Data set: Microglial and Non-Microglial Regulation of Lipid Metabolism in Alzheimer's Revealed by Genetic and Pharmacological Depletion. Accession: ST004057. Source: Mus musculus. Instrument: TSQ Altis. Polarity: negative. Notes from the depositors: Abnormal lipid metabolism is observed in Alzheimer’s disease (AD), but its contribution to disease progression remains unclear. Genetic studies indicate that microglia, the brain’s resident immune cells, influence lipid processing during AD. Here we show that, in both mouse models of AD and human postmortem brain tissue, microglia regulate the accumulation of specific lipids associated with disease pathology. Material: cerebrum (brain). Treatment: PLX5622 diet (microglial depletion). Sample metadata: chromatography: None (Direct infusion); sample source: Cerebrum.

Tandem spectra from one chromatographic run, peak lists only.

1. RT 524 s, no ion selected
550.4836 513
551.5200 112
564.4731 999
566.5845 104

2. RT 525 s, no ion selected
550.2780 347
551.6297 67
564.4279 999
565.4154 76
611.4990 49
620.6667 104
647.6453 241

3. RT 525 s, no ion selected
537.5005 79
550.4989 703
551.4396 495
561.0836 122
564.4384 999
565.4395 334
577.3339 71
592.5833 61
620.2681 104
635.8340 58
646.9167 61
647.5363 583

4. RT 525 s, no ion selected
536.7500 97
550.4841 818
551.4958 106
564.4888 999
565.5757 254
647.3343 160

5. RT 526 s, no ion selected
550.4314 402
551.5168 114
564.4146 999
565.7160 54
569.3338 56
646.4359 43
647.5678 69

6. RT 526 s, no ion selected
550.3884 999
551.5933 183
561.3333 122
564.4720 642
565.5422 307
578.7510 160
592.5019 86
593.5833 65
646.9167 125
697.7509 65

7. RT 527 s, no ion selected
550.4454 965
564.5190 999
565.5772 221
646.8220 126

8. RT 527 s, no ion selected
550.4688 999
551.2659 195
558.0921 185
564.4584 687
565.2437 61
580.4171 137
648.8333 74

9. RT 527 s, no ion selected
550.2624 740
551.0581 386
551.5844 310
555.5894 95
564.4053 999
565.3798 579
578.4174 197

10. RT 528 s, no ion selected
550.4778 619
564.3956 999
565.5832 290
570.1668 146

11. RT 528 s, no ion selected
550.3585 396
551.5471 265
564.4872 999
565.3394 118

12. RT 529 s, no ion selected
550.4819 294
551.4357 77
564.3884 999
565.4247 269
566.4167 44
635.4167 58
646.5811 146
